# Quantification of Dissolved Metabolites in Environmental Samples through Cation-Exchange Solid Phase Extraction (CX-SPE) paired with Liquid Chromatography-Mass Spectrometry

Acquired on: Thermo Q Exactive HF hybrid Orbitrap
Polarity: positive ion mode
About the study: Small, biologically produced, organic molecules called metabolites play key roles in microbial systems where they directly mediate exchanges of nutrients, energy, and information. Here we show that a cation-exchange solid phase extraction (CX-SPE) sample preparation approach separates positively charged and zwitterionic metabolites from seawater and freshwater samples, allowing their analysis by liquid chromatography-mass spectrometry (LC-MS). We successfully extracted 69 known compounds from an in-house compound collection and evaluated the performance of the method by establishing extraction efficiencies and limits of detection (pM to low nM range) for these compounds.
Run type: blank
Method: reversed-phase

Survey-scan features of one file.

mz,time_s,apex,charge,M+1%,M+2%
186.058,60,3.8e5,-,-,-
212.165,60,2.4e5,-,-,-
121.086,60,1.7e5,-,-,-
241.126,60,1.4e5,-,-,-
181.097,60,8.7e4,-,-,-
254.175,61,2.9e5,-,-,-
361.997,61,1.6e5,-,-,-
101.071,61,4.1e5,-,-,-
228.032,61,4.0e5,-,-,-
334.978,61,2.8e5,-,-,-
266.139,61,2.2e5,-,-,-
396.968,61,2.0e5,-,-,-
111.081,61,1.7e5,-,-,-
495.057,61,1.4e5,-,-,-
174.055,61,1.2e5,-,-,-
146.027,61,1.0e5,-,-,-
234.113,61,1.0e5,-,-,-
400.038,61,9.6e4,-,-,-
452.959,61,8.7e4,-,-,-
376.004,61,8.6e4,-,-,-
98.995,61,8.3e4,-,-,-
231.105,61,5.2e5,1,13,-
281.974,61,3.1e5,-,-,-
156.077,61,2.6e5,-,-,-
332.002,61,2.5e5,-,-,-
179.081,61,1.7e5,-,-,-
95.086,61,1.7e5,-,-,-
188.067,61,1.2e5,-,-,-
539.960,61,9.3e4,-,-,-
200.092,61,8.5e4,-,-,-
318.999,61,8.3e4,-,-,-
313.991,62,4.6e5,-,-,-
101.060,62,3.5e5,-,-,-
327.980,62,3.5e5,-,-,-
188.071,62,1.8e5,-,-,-
469.980,62,1.6e5,-,-,-
505.950,62,1.3e5,-,-,-
294.980,62,1.1e5,-,-,-
326.994,62,1.1e5,-,-,-
287.992,62,1.0e5,-,-,-
608.947,62,8.8e4,-,-,-
93.045,62,8.2e4,-,-,-
332.960,62,8.2e4,-,-,-
439.048,62,5.6e5,1,18,-
237.054,62,5.2e5,-,-,-
245.121,62,3.8e5,-,-,-
140.107,62,3.1e5,-,-,-
477.979,62,1.9e5,-,-,-
165.030,62,1.9e5,-,-,-
171.113,62,1.9e5,-,-,-
197.063,62,1.7e5,-,-,-
302.488,62,1.7e5,-,-,-
172.108,62,1.3e5,-,-,-
213.924,62,1.1e5,-,-,-
315.957,62,9.8e4,-,-,-
685.006,62,9.3e4,-,-,-
673.051,62,8.4e4,-,-,-
172.060,62,8.2e4,-,-,-
456.074,62,5.3e5,1,12,-
238.107,62,5.2e5,1,13,-
678.988,62,4.2e5,1,21,-
307.023,62,3.9e5,-,-,-
516.967,62,3.6e5,1,19,-
209.043,62,3.1e5,-,-,-
250.107,62,3.1e5,-,-,-
524.995,62,3.1e5,-,-,-
380.000,62,3.0e5,-,-,-
542.022,62,2.9e5,1,20,-
345.991,62,2.5e5,-,-,-
342.015,62,2.5e5,-,-,-
238.074,62,2.1e5,-,-,-
355.976,62,2.1e5,-,-,-
444.003,62,1.8e5,-,-,-
342.944,62,1.8e5,-,-,-
246.965,62,1.8e5,-,-,-
465.986,62,1.6e5,-,-,-
355.018,62,1.5e5,-,-,-
110.097,62,1.5e5,-,-,-
485.017,62,1.5e5,-,-,-
461.030,62,1.4e5,-,-,-
383.971,62,1.3e5,-,-,-
220.097,62,1.3e5,-,-,-
343.007,62,1.2e5,-,-,-
336.979,62,9.7e4,-,-,-
244.027,62,9.5e4,-,-,-
501.979,62,9.2e4,-,-,-
297.947,62,8.5e4,-,-,-
306.002,63,3.5e5,-,-,-
228.123,63,2.5e5,-,-,-
348.050,63,2.0e5,-,-,-
325.034,63,1.8e5,-,-,-
346.968,63,1.3e5,-,-,-
483.968,63,1.1e5,-,-,-
314.949,63,1.0e5,-,-,-
224.983,63,1.0e5,-,-,-
157.061,63,9.4e4,-,-,-
459.968,63,9.2e4,-,-,-
146.980,63,9.2e4,-,-,-
142.098,63,4.4e5,-,-,-
226.144,63,4.3e5,1,12,-
141.034,63,4.3e5,-,-,-
141.047,63,3.1e5,-,-,-
125.060,63,2.6e5,-,-,-
154.123,63,2.4e5,-,-,-
206.118,63,1.7e5,-,-,-
174.149,63,1.5e5,-,-,-
311.493,63,1.4e5,-,-,-
242.175,63,1.1e5,-,-,-
154.050,63,2.7e5,-,-,-
245.084,63,1.4e5,-,-,-
233.121,63,3.6e5,-,-,-
137.071,63,2.7e5,-,-,-
113.024,63,1.8e5,-,-,-
194.045,63,1.5e5,-,-,-
398.022,63,1.1e5,-,-,-
261.181,63,1.1e5,-,-,-
99.045,64,3.3e5,-,-,-
196.028,64,1.1e5,-,-,-
128.036,64,8.5e4,-,-,-
182.118,64,2.7e5,-,-,-
141.066,64,2.2e5,-,-,-
232.154,64,1.4e5,-,-,-
153.041,64,1.1e5,-,-,-
284.186,64,5.4e5,1,21,-
133.086,64,3.1e5,-,-,-
160.133,64,2.3e5,-,-,-
177.112,64,1.7e5,-,-,-
590.037,64,1.3e5,-,-,-
141.055,64,9.6e4,-,-,-
151.039,64,9.5e4,-,-,-
132.138,64,8.7e4,-,-,-
412.043,65,5.8e5,1,15,-
229.089,65,2.9e5,-,-,-
453.069,65,2.8e5,-,-,-
115.076,65,2.1e5,-,-,-
112.076,65,1.9e5,-,-,-
135.548,65,1.9e5,-,-,-
221.075,65,1.2e5,-,-,-
169.069,65,9.2e4,-,-,-
350.096,65,8.9e4,-,-,-
233.038,65,5.8e5,-,-,-
130.069,65,5.7e5,-,-,-
123.539,65,5.5e5,-,-,-
191.075,65,4.8e5,-,-,-
126.041,65,3.8e5,-,-,-
179.567,65,3.8e5,-,-,-
113.065,65,3.7e5,-,-,-
127.021,65,3.2e5,-,-,-
215.028,65,3.2e5,-,-,-
234.077,65,3.0e5,-,-,-
272.027,65,2.8e5,-,-,-
170.562,65,2.8e5,-,-,-
209.102,65,2.7e5,-,-,-
114.049,65,2.5e5,-,-,-
256.154,65,2.4e5,-,-,-
232.081,65,2.1e5,-,-,-
144.052,65,2.0e5,-,-,-
140.034,65,2.0e5,-,-,-
159.054,65,1.9e5,-,-,-
132.102,65,1.8e5,-,-,-
215.110,65,1.8e5,-,-,-
231.000,65,1.7e5,-,-,-
147.056,65,1.7e5,-,-,-
114.128,65,1.3e5,-,-,-
154.097,65,1.3e5,-,-,-
117.091,65,1.2e5,-,-,-
219.054,65,1.2e5,-,-,-
428.015,65,1.1e5,-,-,-
222.489,65,1.1e5,-,-,-
116.547,65,9.6e4,-,-,-
167.068,65,9.3e4,-,-,-
138.566,65,9.2e4,-,-,-
245.096,65,8.8e4,-,-,-
245.121,65,5.8e5,-,-,-
157.084,65,4.0e5,-,-,-
254.160,65,3.0e5,-,-,-
132.072,65,3.0e5,-,-,-
269.086,65,2.8e5,-,-,-
152.128,65,2.7e5,-,-,-
114.534,65,2.6e5,-,-,-
135.102,65,2.4e5,-,-,-
231.084,65,2.2e5,-,-,-
136.087,65,2.1e5,-,-,-
205.044,65,2.1e5,-,-,-
189.094,65,2.0e5,-,-,-
232.583,65,1.5e5,-,-,-
246.070,65,1.5e5,-,-,-
237.060,65,1.0e5,-,-,-
155.560,65,9.1e4,-,-,-
308.016,65,9.0e4,-,-,-
127.058,65,8.9e4,-,-,-
239.056,65,8.6e4,-,-,-
191.139,66,4.3e5,-,-,-
272.149,66,1.9e5,-,-,-
180.159,66,1.1e5,-,-,-
184.043,66,8.4e4,-,-,-
168.063,66,2.1e5,-,-,-
218.139,66,1.6e5,-,-,-
204.065,66,9.5e4,-,-,-
218.984,66,8.8e4,-,-,-
